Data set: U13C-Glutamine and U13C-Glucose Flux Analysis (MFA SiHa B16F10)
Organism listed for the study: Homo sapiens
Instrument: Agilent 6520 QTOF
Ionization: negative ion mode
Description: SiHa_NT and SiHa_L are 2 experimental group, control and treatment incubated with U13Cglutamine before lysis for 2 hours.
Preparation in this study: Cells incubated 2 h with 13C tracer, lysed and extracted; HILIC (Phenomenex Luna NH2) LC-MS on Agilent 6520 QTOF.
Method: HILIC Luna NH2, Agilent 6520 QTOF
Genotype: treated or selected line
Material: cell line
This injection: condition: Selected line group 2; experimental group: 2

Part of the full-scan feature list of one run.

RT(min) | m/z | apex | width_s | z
24.32 | 516.816 | 2.3e3 | 26 | -
24.32 | 512.798 | 1.3e3 | 10 | -
24.34 | 839.744 | 1.4e3 | 254 | -
24.34 | 555.811 | 1.1e3 | 28 | -
24.35 | 330.997 | 1.5e3 | 67 | -
24.37 | 358.877 | 1.6e3 | 12 | -
24.37 | 286.912 | 1.3e3 | 73 | -
24.39 | 654.749 | 1.2e3 | 14 | -
24.40 | 864.739 | 1.8e3 | 298 | -
24.40 | 390.961 | 1.4e3 | 12 | -
24.40 | 576.819 | 1.3e3 | 146 | -
24.40 | 350.910 | 1.3e3 | 22 | -
24.42 | 674.788 | 1.7e3 | 36 | -
24.42 | 255.233 | 1.3e3 | 41 | -
24.42 | 438.882 | 1.1e3 | 36 | -
24.42 | 350.857 | 1.0e3 | 31 | -
24.45 | 314.882 | 3.0e3 | 21 | -
24.45 | 358.881 | 1.7e3 | 48 | -
24.45 | 538.803 | 1.5e3 | 31 | -
24.45 | 942.716 | 1.2e3 | 236 | -
24.47 | 762.765 | 1.8e3 | 224 | -
24.47 | 254.955 | 1.4e3 | 19 | -
24.47 | 350.915 | 1.2e3 | 24 | -
24.47 | 390.815 | 1.2e3 | 73 | -
24.49 | 132.937 | 1.6e3 | 93 | -
24.50 | 362.897 | 1.1e3 | 68 | -
24.54 | 272.883 | 1.8e3 | 30 | -
24.54 | 340.892 | 1.4e3 | 6 | -
24.54 | 659.789 | 1.2e3 | 161 | -
24.55 | 556.803 | 1.2e3 | 68 | -
24.57 | 235.924 | 1.0e3 | 14 | -
24.62 | 701.798 | 1.6e3 | 135 | -
24.62 | 285.098 | 1.5e3 | 20 | -
24.64 | 434.833 | 1.1e3 | 17 | -
24.65 | 400.859 | 1.7e3 | 10 | -
24.65 | 561.812 | 1.4e3 | 95 | -
24.65 | 673.773 | 1.2e3 | 48 | -
24.67 | 551.812 | 2.3e3 | 187 | -
24.67 | 543.850 | 1.1e3 | 36 | -
24.69 | 276.878 | 2.3e3 | 9 | -
24.69 | 459.830 | 1.8e3 | 187 | -
24.69 | 674.780 | 1.1e3 | 13 | -
24.75 | 374.850 | 2.9e3 | 25 | -
24.75 | 630.793 | 2.4e3 | 111 | -
24.75 | 654.752 | 1.3e3 | 18 | -
24.75 | 270.931 | 1.3e3 | 21 | -
24.75 | 254.953 | 1.3e3 | 6 | -
24.80 | 355.856 | 1.2e3 | 84 | -
24.80 | 648.808 | 1.1e3 | 35 | -
24.84 | 655.794 | 3.2e3 | 342 | -
24.84 | 595.794 | 2.7e3 | 86 | -
24.84 | 478.838 | 2.4e3 | 228 | -
24.84 | 285.098 | 1.5e3 | 27 | -
24.84 | 674.790 | 1.4e3 | 31 | -
24.85 | 296.885 | 1.4e3 | 45 | -
24.85 | 235.923 | 1.3e3 | 56 | -
24.85 | 264.010 | 1.3e3 | 19 | -
24.87 | 374.854 | 2.3e3 | 6 | -
24.87 | 400.862 | 2.3e3 | 278 | -
24.87 | 716.760 | 2.1e3 | 323 | -
24.87 | 408.825 | 1.6e3 | 29 | 1
24.87 | 331.001 | 1.4e3 | 12 | -
24.92 | 408.831 | 1.7e3 | 17 | -
24.94 | 812.748 | 1.5e3 | 125 | -
24.94 | 837.747 | 1.4e3 | 190 | -
24.95 | 175.957 | 1.5e3 | 54 | -
24.97 | 838.745 | 2.0e3 | 310 | -
24.97 | 459.834 | 1.7e3 | 17 | -
24.97 | 726.787 | 1.6e3 | 105 | -
24.97 | 330.896 | 1.3e3 | 21 | -
24.97 | 450.781 | 1.1e3 | 10 | -
24.99 | 956.975 | 1.1e3 | 137 | -
25.00 | 270.881 | 2.9e3 | 111 | -
25.02 | 174.061 | 1.7e3 | 12 | -
25.04 | 208.071 | 1.6e3 | 192 | -
25.04 | 195.034 | 1.1e3 | 19 | -
25.05 | 516.812 | 2.5e3 | 50 | -
25.07 | 374.850 | 2.5e3 | 12 | -
25.07 | 332.884 | 2.3e3 | 146 | 1
25.07 | 272.883 | 1.5e3 | 18 | -
25.07 | 372.960 | 1.1e3 | 21 | -
25.09 | 512.793 | 1.4e3 | 115 | -
25.10 | 168.965 | 1.8e3 | 39 | -
25.10 | 373.866 | 1.7e3 | 85 | -
25.10 | 330.900 | 1.2e3 | 12 | -
25.10 | 275.109 | 1.2e3 | 15 | -
25.12 | 640.782 | 2.5e3 | 337 | -
25.14 | 314.880 | 3.2e3 | 141 | -
25.14 | 157.946 | 1.1e3 | 29 | -
25.15 | 193.056 | 1.5e3 | 106 | -
25.15 | 356.851 | 1.1e3 | 55 | -
25.17 | 198.953 | 1.3e3 | 32 | -
25.17 | 350.912 | 1.2e3 | 15 | -
25.17 | 522.844 | 1.0e3 | 26 | -
25.19 | 253.019 | 2.5e3 | 9 | -
25.19 | 296.881 | 1.3e3 | 17 | -
25.19 | 562.815 | 1.1e3 | 8 | -
25.20 | 555.814 | 1.3e3 | 72 | -
25.20 | 673.771 | 1.2e3 | 34 | -
25.22 | 195.032 | 1.2e3 | 15 | -
